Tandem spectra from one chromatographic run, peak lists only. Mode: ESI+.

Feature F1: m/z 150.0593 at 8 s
strong (>30%): 105.028 150.062

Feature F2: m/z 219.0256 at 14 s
strong (>30%): 200.049 219.028
medium (5-30%): 91.033 105.030 127.045 131.124 133.085 142.023 147.012 155.021 159.001 161.026 162.002 164.036 175.050 177.009 177.096 179.028 191.036 193.035 194.000 195.047 195.104 198.055 201.020 201.088 209.040 210.117

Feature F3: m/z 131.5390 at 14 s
strong (>30%): 90.049 98.972 110.007 114.093 119.014 128.020 129.032
medium (5-30%): 86.053 86.068 97.021 100.073 105.024 116.065 120.009 121.032

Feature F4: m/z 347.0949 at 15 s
strong (>30%): 347.093
medium (5-30%): 106.049 145.048 147.076 165.063 167.073 182.043 191.037 203.048 207.020 219.064 237.028 247.070 249.060 259.080 264.077 272.057 279.136 314.170 345.204
weak (<5%): 197.061 256.037 263.057 277.017 281.070 281.108 282.086 337.095

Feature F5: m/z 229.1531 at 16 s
strong (>30%): 229.152
medium (5-30%): 105.032 149.057 200.046
weak (<5%): 83.056 113.959 126.092 129.019 130.081 142.084 145.950 148.057 153.110 156.035 161.055 163.025 166.092 168.037 170.079 174.985 184.051 184.132 197.082 201.009 207.070 208.031 211.098 211.119

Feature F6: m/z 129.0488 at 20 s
strong (>30%): 84.040 129.048
medium (5-30%): 92.003 104.993
weak (<5%): 100.985 101.013 114.022

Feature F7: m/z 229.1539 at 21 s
strong (>30%): 229.155
medium (5-30%): 142.083 149.051 194.044
weak (<5%): 85.027 98.056 112.040 114.064 115.051 147.947 151.036 158.970 161.000 182.084 183.025 192.064 201.003 203.103 206.012 210.114 211.110

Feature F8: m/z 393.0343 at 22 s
strong (>30%): 174.988 275.007 293.016
medium (5-30%): 142.944 155.036 156.974 177.032 178.999 182.073 185.040 193.000 194.996 195.018 196.097 216.999 222.045 235.996 236.086 256.997 257.109 269.042 274.789 276.925 277.031 286.040 292.018 311.029 391.099

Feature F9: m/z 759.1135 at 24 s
strong (>30%): 622.033
medium (5-30%): 121.062 122.061 138.088 623.024
weak (<5%): 163.073 181.027 236.104 250.919 285.083 436.966 448.891 456.003 495.080 509.710 585.930 613.095 635.508 644.018 704.113

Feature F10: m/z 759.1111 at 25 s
strong (>30%): 622.029
medium (5-30%): 121.064 138.087 247.930 381.660 417.052 455.981 494.989 529.553 574.537 623.042
weak (<5%): 139.094 156.072 206.963 287.942 306.074 338.113 338.955 362.049 389.435 428.831 463.119 469.891 483.881 546.966 622.486 624.012 690.811

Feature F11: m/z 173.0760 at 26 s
strong (>30%): 173.077
medium (5-30%): 129.035 133.002 145.922 148.976 151.977 154.944 154.959 161.991

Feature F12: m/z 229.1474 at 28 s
strong (>30%): 110.057 142.082 145.929 149.033 170.060 186.954 187.004 208.060
medium (5-30%): 121.077 137.070 163.020 163.935 167.971 171.081 184.070 189.929 197.012 211.020 212.099 215.013

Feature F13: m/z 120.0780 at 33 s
strong (>30%): 120.078
medium (5-30%): 107.520

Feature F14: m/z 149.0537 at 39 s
strong (>30%): 149.057
medium (5-30%): 105.027 130.009 132.004

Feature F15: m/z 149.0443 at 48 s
strong (>30%): 84.038 131.928

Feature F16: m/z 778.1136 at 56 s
strong (>30%): 157.082
medium (5-30%): 158.084 278.138 363.118 413.008 578.312 609.931 619.087 619.798 623.042 628.836 644.019 644.103 645.970 651.765 701.881 743.934 749.638 756.982
weak (<5%): 373.072 416.670 630.853 645.535

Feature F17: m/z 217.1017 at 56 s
strong (>30%): 217.103
medium (5-30%): 145.103 152.946 154.112 165.963 169.025 174.984 191.055 195.047 200.942
weak (<5%): 157.076 192.906 193.038

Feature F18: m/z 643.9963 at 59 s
strong (>30%): 315.115 334.115 345.024 420.973 426.846 444.334 446.862 460.138 464.115 482.094 510.904 534.889 586.779

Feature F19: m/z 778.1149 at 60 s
strong (>30%): 157.080
medium (5-30%): 158.069 337.104 383.790 463.940 579.869 616.848 622.030 638.298 644.005 756.955 776.164
weak (<5%): 156.105 461.415 468.880 478.903 559.998 630.443 661.798 663.648 683.720 739.261 772.373

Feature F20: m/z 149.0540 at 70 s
strong (>30%): 105.029 113.966
medium (5-30%): 106.032 126.033 135.041 136.043

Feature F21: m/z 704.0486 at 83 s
strong (>30%): 644.014
medium (5-30%): 325.934 337.889 365.111 365.141 366.130 367.851 393.179 400.959 440.788 457.977 465.871 488.529 513.371 533.107 544.913 547.454 562.059 571.789 576.780 582.009 601.451 612.069 622.024 644.069 645.022 646.019

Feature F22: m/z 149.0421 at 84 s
strong (>30%): 105.030 114.971 132.011

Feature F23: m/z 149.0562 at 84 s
strong (>30%): 149.057
medium (5-30%): 105.028
weak (<5%): 85.023 102.052 106.033 125.000 131.999 140.982

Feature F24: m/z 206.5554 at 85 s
strong (>30%): 146.058 188.068
medium (5-30%): 118.062 130.061 132.073 144.040 144.076 170.058 188.035 189.072 195.049
weak (<5%): 143.072 147.064 148.063 160.983 183.971

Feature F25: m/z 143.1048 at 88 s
strong (>30%): 125.094 143.105
medium (5-30%): 81.067 83.080 85.056 87.040 89.031 90.933 97.105 97.966 99.074 107.944 117.940

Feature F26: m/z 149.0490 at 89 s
strong (>30%): 105.032 132.003
medium (5-30%): 107.027 129.996

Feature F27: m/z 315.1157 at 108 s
strong (>30%): 149.057
medium (5-30%): 105.029 150.060
weak (<5%): 81.027 205.001 235.071 278.049 279.142 315.117

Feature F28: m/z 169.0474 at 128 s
strong (>30%): 169.047
medium (5-30%): 109.023 119.025 141.049
weak (<5%): 84.955 126.026 157.053

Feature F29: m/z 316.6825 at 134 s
strong (>30%): 149.057
medium (5-30%): 105.032 150.061 307.679 308.185
weak (<5%): 106.025 144.063 149.022 184.995 200.208 232.924 239.149 273.026 275.168 284.172 290.173 297.081

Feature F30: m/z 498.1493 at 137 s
strong (>30%): 185.080 498.147
medium (5-30%): 129.044 139.039 149.099 204.894 209.082 210.082 217.099 227.086 251.123 259.063 287.984 298.119 317.106 325.087 336.058 337.104 340.087 364.893 377.106 402.055 408.099 425.762 439.071 453.127 455.076 468.665

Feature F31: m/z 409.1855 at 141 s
strong (>30%): 409.188
medium (5-30%): 120.078 127.038 136.056 151.050 179.115 190.123 207.074 230.152 240.065 271.045 297.055 299.193 311.216 323.194 347.207 369.811 375.096 390.000 391.099 403.230 407.185 407.212 407.246
weak (<5%): 184.040 213.074 279.947 347.063

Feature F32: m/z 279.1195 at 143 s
strong (>30%): 279.121
medium (5-30%): 87.043 169.098 226.062 227.048 249.038 258.094 262.142 270.080 270.105
weak (<5%): 200.100

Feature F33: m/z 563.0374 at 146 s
strong (>30%): 293.013
medium (5-30%): 271.031 294.014 295.006

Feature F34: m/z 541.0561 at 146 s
strong (>30%): 271.031
medium (5-30%): 156.008 272.035 273.026
weak (<5%): 337.105

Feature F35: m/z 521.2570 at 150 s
strong (>30%): 521.256
medium (5-30%): 87.046 133.085 153.086 178.063 211.126 263.085 274.076 280.220 283.083 287.092 297.167 337.107 339.131 394.157 411.124 420.694 420.939 425.133 432.966 453.057 457.211 463.195 479.125 490.178 499.172 507.981 519.195

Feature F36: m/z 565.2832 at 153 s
strong (>30%): 337.107 565.284
medium (5-30%): 233.072 249.073 338.107 365.076 446.167 527.170 563.143
weak (<5%): 75.038 197.075 207.072 213.048 267.149 268.050 309.131 337.164 355.060 366.092 404.126 407.146 416.023 437.489 438.113 481.165 525.274 529.881 548.530

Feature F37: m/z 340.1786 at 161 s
strong (>30%): 338.107 340.179
medium (5-30%): 133.080 163.075 225.115 338.174
weak (<5%): 89.061 91.047 105.028 105.052 140.981 166.090 178.061 215.082 217.089 225.025 229.167 252.978 253.020 278.100 279.109 285.061 294.042 294.194 294.965 309.166 325.067 336.063

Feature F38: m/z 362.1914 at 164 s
strong (>30%): 362.191
medium (5-30%): 105.027 129.026 133.081 149.064 161.092 163.074 181.046 183.135 193.033 196.130 201.031 223.089 246.100 255.132 259.098 274.022 282.038 290.079 314.110 317.769 319.095 322.031 354.819
weak (<5%): 205.078 211.111 292.057 307.160

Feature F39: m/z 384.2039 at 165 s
strong (>30%): 384.204
weak (<5%): 89.057 142.940 144.101 166.090 177.110 198.056 202.005 203.041 210.110 210.143 219.026 244.990 254.144 256.826 284.040 287.063 298.162 312.125 315.208 316.353 333.102 341.397 343.051 358.040 373.227 381.694 382.135

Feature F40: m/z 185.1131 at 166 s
strong (>30%): 185.111
medium (5-30%): 97.990 101.944 105.028 125.957 126.039 141.953 142.965 145.098 160.963 163.113 163.938 174.052

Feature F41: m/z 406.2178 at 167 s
strong (>30%): 406.217
weak (<5%): 86.090 144.074 149.053 177.130 179.018 199.106 210.119 216.110 218.097 224.960 241.086 247.164 254.127 261.036 263.084 265.089 272.150 318.044 325.034 340.990 363.098 369.009 382.061 391.177 403.705 404.136 404.189

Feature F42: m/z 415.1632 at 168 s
strong (>30%): 227.056 245.067 263.080 415.164
medium (5-30%): 112.071 133.083 144.076 151.069 155.087 166.085 188.099 189.106 209.038 214.050 246.073 264.750 281.088 313.956 322.149 365.191 373.149 413.174 413.208
weak (<5%): 102.060 166.022 185.139 221.125 271.086

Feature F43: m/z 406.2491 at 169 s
strong (>30%): 89.057 133.082 177.114
medium (5-30%): 80.050 90.061 105.025 124.076 134.077 135.130 146.093 155.096 168.098 173.115 180.071 190.124 199.127 199.809 206.056 228.128 233.077 259.965 285.177 344.108 344.191 352.063 366.049 373.138 404.247

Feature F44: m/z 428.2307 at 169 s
strong (>30%): 428.231
medium (5-30%): 425.723
weak (<5%): 151.093 163.059 181.047 188.102 225.211 232.070 233.133 235.115 264.089 278.136 279.118 282.024 286.030 301.084 303.075 303.110 308.121 367.165 376.270 389.129 400.952 409.268 424.885 425.206 425.758 426.269

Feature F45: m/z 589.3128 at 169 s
strong (>30%): 589.309
medium (5-30%): 133.084 578.314 578.832 586.298 586.807 587.305
weak (<5%): 89.057 177.110 191.076 221.144 233.068 258.084 299.076 305.155 321.103 361.147 363.172 375.134 375.199 402.234 433.142 437.237 458.190 465.942 545.007 547.786 586.229

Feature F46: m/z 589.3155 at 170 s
strong (>30%): 589.310
medium (5-30%): 89.047 177.107 586.300 586.806 587.332
weak (<5%): 133.080 170.097 173.074 201.110 209.113 263.131 269.138 283.166 293.156 327.110 329.916 331.213 353.109 358.249 393.201 477.881 492.304 503.267 519.586 570.284 578.329 578.814

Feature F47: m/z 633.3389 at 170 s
strong (>30%): 633.341
medium (5-30%): 86.091 89.052 199.057 212.021 251.096 258.092 283.165 289.092 301.179 337.092 358.708 365.128 390.744 393.204 413.115 420.517 473.141 499.189 519.010 543.180 569.186 570.119 584.695 602.269 622.348 630.312 630.840

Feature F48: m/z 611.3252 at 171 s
strong (>30%): 611.325
medium (5-30%): 133.081 365.120 600.354 608.321 608.818 609.321
weak (<5%): 89.058 177.110 199.096 239.150 266.167 277.055 307.155 313.133 316.184 357.202 363.008 381.043 397.241 406.180 477.227 496.671 501.225 503.273 578.969 609.774 609.805

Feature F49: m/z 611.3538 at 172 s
strong (>30%): 89.055 105.024 133.081 176.096 177.110 239.151 303.080 349.180 351.227 382.746 503.311 514.293 518.592 549.149 608.319 608.819 609.328
medium (5-30%): 95.047 134.090 195.122 259.137 282.088 285.146 333.194 403.003 488.048 516.795 570.269

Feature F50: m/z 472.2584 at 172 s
strong (>30%): 472.260
medium (5-30%): 89.057 188.101 320.183 469.246 469.747 470.263
weak (<5%): 85.025 87.040 91.071 139.033 142.112 146.092 163.026 196.095 207.135 232.126 254.134 269.086 275.098 306.990 321.091 342.829 397.023 397.173 435.094 469.045 470.320

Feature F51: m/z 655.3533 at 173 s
strong (>30%): 337.106 338.106 655.351
medium (5-30%): 89.056 133.083 151.034 217.100 339.113 644.352 644.875 652.340 652.848 653.339
weak (<5%): 131.074 208.107 233.075 243.120 265.151 340.127 383.004 436.025 437.226 481.265 560.114 561.992 569.280 592.966 641.844

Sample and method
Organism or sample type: Homo sapiens
Instrument: maXis
This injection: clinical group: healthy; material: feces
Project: DrugMetabolism
Tags: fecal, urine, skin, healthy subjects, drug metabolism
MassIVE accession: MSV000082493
